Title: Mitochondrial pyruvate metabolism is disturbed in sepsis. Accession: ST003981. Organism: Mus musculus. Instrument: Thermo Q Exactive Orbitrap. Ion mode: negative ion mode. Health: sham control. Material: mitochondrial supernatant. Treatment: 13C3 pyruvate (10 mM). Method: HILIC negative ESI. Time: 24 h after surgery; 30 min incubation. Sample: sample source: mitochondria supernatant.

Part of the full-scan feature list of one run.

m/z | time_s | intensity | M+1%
439.280 | 1455 | 3.5e5 | -
455.311 | 1456 | 1.3e6 | 30
226.135 | 1456 | 9.7e5 | -
242.134 | 1456 | 8.2e5 | -
493.327 | 1456 | 7.7e5 | -
453.279 | 1456 | 4.7e5 | -
118.927 | 1456 | 3.2e5 | -
522.354 | 1456 | 3.1e5 | -
436.218 | 1456 | 7.6e6 | -
226.136 | 1456 | 1.5e6 | -
467.312 | 1456 | 1.5e6 | -
491.273 | 1456 | 1.3e6 | 25
271.173 | 1456 | 5.9e5 | -
580.433 | 1456 | 5.1e5 | -
524.342 | 1456 | 4.8e5 | -
226.124 | 1456 | 4.6e5 | -
586.334 | 1456 | 3.3e5 | -
298.184 | 1456 | 3.1e5 | -
497.286 | 1457 | 4.3e5 | -
326.068 | 1457 | 1.9e6 | 16
226.132 | 1457 | 1.1e6 | -
309.150 | 1457 | 8.2e5 | -
227.154 | 1457 | 6.2e5 | -
226.127 | 1457 | 5.1e5 | -
226.160 | 1457 | 4.8e5 | -
438.215 | 1457 | 4.8e5 | -
388.196 | 1457 | 4.6e5 | -
124.113 | 1457 | 3.2e5 | -
386.253 | 1457 | 3.1e5 | -
437.222 | 1458 | 1.3e6 | -
326.159 | 1458 | 8.9e5 | -
450.234 | 1458 | 5.4e5 | -
725.415 | 1458 | 4.5e5 | -
401.264 | 1458 | 4.4e5 | -
484.302 | 1458 | 3.4e5 | -
102.932 | 1458 | 3.4e5 | -
138.020 | 1458 | 3.2e5 | -
227.142 | 1458 | 3.3e6 | -
182.155 | 1458 | 3.0e6 | -
126.129 | 1458 | 2.3e6 | -
553.312 | 1458 | 5.6e5 | -
372.033 | 1458 | 3.6e5 | -
470.331 | 1458 | 3.4e5 | -
128.108 | 1459 | 4.3e6 | -
322.131 | 1459 | 1.5e6 | -
652.490 | 1459 | 1.2e6 | -
481.291 | 1459 | 5.3e5 | -
484.338 | 1459 | 3.3e5 | -
284.102 | 1460 | 8.6e5 | -
264.118 | 1460 | 5.0e5 | -
226.608 | 1460 | 4.3e5 | -
225.683 | 1460 | 4.2e5 | -
528.328 | 1460 | 3.8e5 | -
99.009 | 1460 | 9.2e5 | -
526.358 | 1460 | 7.4e5 | -
456.305 | 1460 | 5.2e5 | -
628.283 | 1460 | 5.2e5 | -
342.154 | 1460 | 4.6e5 | -
570.339 | 1460 | 4.6e5 | -
554.417 | 1460 | 4.2e5 | -
183.158 | 1460 | 4.2e5 | -
88.988 | 1460 | 3.4e5 | -
437.222 | 1461 | 8.5e5 | -
468.315 | 1461 | 4.4e5 | -
336.147 | 1461 | 3.2e5 | -
226.150 | 1461 | 4.5e6 | -
324.120 | 1461 | 9.6e5 | -
278.138 | 1461 | 3.3e5 | -
100.926 | 1461 | 3.2e5 | -
174.019 | 1461 | 3.2e5 | -
724.412 | 1462 | 8.6e5 | -
495.343 | 1462 | 6.8e5 | -
289.139 | 1462 | 4.0e5 | -
298.128 | 1462 | 4.0e5 | -
455.302 | 1462 | 4.1e6 | -
539.333 | 1462 | 1.4e6 | -
226.054 | 1462 | 1.0e6 | -
508.339 | 1462 | 9.6e5 | -
311.121 | 1462 | 9.2e5 | -
524.370 | 1462 | 4.9e5 | -
653.494 | 1462 | 4.8e5 | -
380.076 | 1462 | 3.8e5 | -
465.296 | 1462 | 3.4e5 | -
226.138 | 1463 | 6.0e6 | -
262.120 | 1463 | 1.4e6 | -
507.344 | 1463 | 1.2e6 | -
226.155 | 1463 | 9.9e5 | -
453.309 | 1463 | 6.1e5 | -
75.034 | 1463 | 5.1e5 | -
228.145 | 1463 | 4.8e5 | -
129.111 | 1463 | 3.7e5 | -
553.349 | 1463 | 3.7e5 | -
287.196 | 1463 | 3.0e5 | -
308.146 | 1464 | 4.8e6 | -
523.339 | 1464 | 1.4e6 | -
406.207 | 1464 | 7.1e5 | -
226.153 | 1464 | 1.5e6 | -
325.211 | 1464 | 4.0e5 | -
429.260 | 1464 | 3.7e5 | -
226.139 | 1465 | 5.1e6 | -
540.337 | 1465 | 4.2e5 | -
229.154 | 1465 | 4.1e5 | -
497.322 | 1465 | 6.0e5 | -
509.323 | 1465 | 5.2e5 | -
102.056 | 1465 | 3.6e5 | -
226.152 | 1466 | 3.8e6 | -
525.354 | 1466 | 2.1e6 | -
512.334 | 1466 | 1.6e6 | -
468.307 | 1466 | 3.9e5 | -
485.359 | 1466 | 3.2e5 | -
323.196 | 1466 | 3.2e5 | -
284.149 | 1466 | 1.9e6 | -
538.349 | 1466 | 3.9e5 | -
135.045 | 1466 | 3.3e5 | -
536.370 | 1468 | 3.2e5 | -
258.134 | 1468 | 8.8e6 | -
427.280 | 1468 | 3.1e5 | -
243.123 | 1469 | 4.7e5 | -
301.175 | 1469 | 6.2e5 | -
513.337 | 1469 | 4.4e5 | -
439.280 | 1469 | 3.0e5 | -
540.365 | 1470 | 4.6e5 | -
314.215 | 1470 | 3.1e5 | -
101.024 | 1470 | 9.4e6 | -
259.137 | 1470 | 1.1e6 | -
200.129 | 1471 | 3.9e6 | 12
226.054 | 1471 | 8.3e5 | -
267.170 | 1471 | 4.4e5 | -
299.196 | 1471 | 3.7e5 | -
241.191 | 1472 | 4.3e5 | -
154.124 | 1472 | 3.1e5 | -
481.328 | 1472 | 5.1e5 | -
310.125 | 1473 | 3.6e5 | -
345.201 | 1473 | 3.8e5 | -
285.181 | 1474 | 1.3e6 | 21
283.201 | 1474 | 4.4e5 | -
286.265 | 1474 | 3.5e5 | -
255.179 | 1474 | 3.1e5 | -
239.148 | 1476 | 3.2e5 | -
212.165 | 1476 | 5.4e6 | 13
258.170 | 1476 | 2.3e6 | -
574.386 | 1476 | 8.7e5 | 39
327.191 | 1477 | 7.5e5 | -
185.118 | 1477 | 3.3e5 | -
301.248 | 1478 | 6.8e5 | -
311.168 | 1479 | 5.9e5 | -
251.176 | 1479 | 5.5e5 | -
197.118 | 1480 | 2.1e6 | -
312.126 | 1481 | 1.4e6 | 17
510.363 | 1481 | 3.7e5 | -
259.173 | 1481 | 3.4e5 | -
367.295 | 1481 | 3.1e5 | -
142.124 | 1481 | 5.2e6 | -
240.123 | 1481 | 3.9e6 | -
292.154 | 1481 | 9.7e5 | -
512.342 | 1481 | 8.6e5 | -
330.190 | 1482 | 6.8e5 | -
370.258 | 1482 | 5.5e5 | -
566.454 | 1483 | 2.3e6 | 39
185.137 | 1483 | 3.3e5 | -
102.932 | 1483 | 3.1e5 | -
511.339 | 1484 | 3.2e6 | -
234.113 | 1484 | 5.9e5 | -
191.107 | 1484 | 4.7e5 | -
328.175 | 1484 | 1.0e6 | -
345.209 | 1484 | 1.0e6 | -
338.268 | 1484 | 7.0e5 | -
166.124 | 1484 | 5.5e5 | -
225.132 | 1484 | 4.7e5 | -
341.279 | 1484 | 3.6e5 | -
357.310 | 1484 | 3.4e5 | -
339.300 | 1485 | 4.4e6 | 23
228.131 | 1485 | 1.5e6 | -
270.206 | 1485 | 1.4e6 | -
143.127 | 1485 | 4.4e5 | -
427.317 | 1485 | 3.8e5 | -
454.280 | 1485 | 3.6e5 | -
265.131 | 1485 | 3.5e5 | -
242.175 | 1485 | 7.5e6 | 14
372.201 | 1485 | 5.4e5 | -
322.159 | 1485 | 4.4e5 | -
344.206 | 1486 | 5.3e6 | -
310.164 | 1486 | 3.4e6 | -
385.269 | 1486 | 7.7e5 | -
306.181 | 1486 | 6.7e5 | -
156.099 | 1486 | 5.5e5 | -
340.284 | 1486 | 3.4e5 | -
331.230 | 1486 | 3.2e5 | -
167.071 | 1487 | 7.7e5 | -
241.127 | 1487 | 5.4e5 | -
184.134 | 1487 | 3.1e6 | -
343.258 | 1488 | 4.0e6 | -
302.196 | 1488 | 2.2e6 | -
370.185 | 1488 | 1.4e6 | 24
267.207 | 1488 | 7.5e5 | -
156.106 | 1488 | 6.5e5 | -
140.144 | 1488 | 3.9e5 | -
86.061 | 1488 | 3.2e5 | -
540.365 | 1488 | 3.1e5 | -
327.227 | 1488 | 1.5e6 | 20
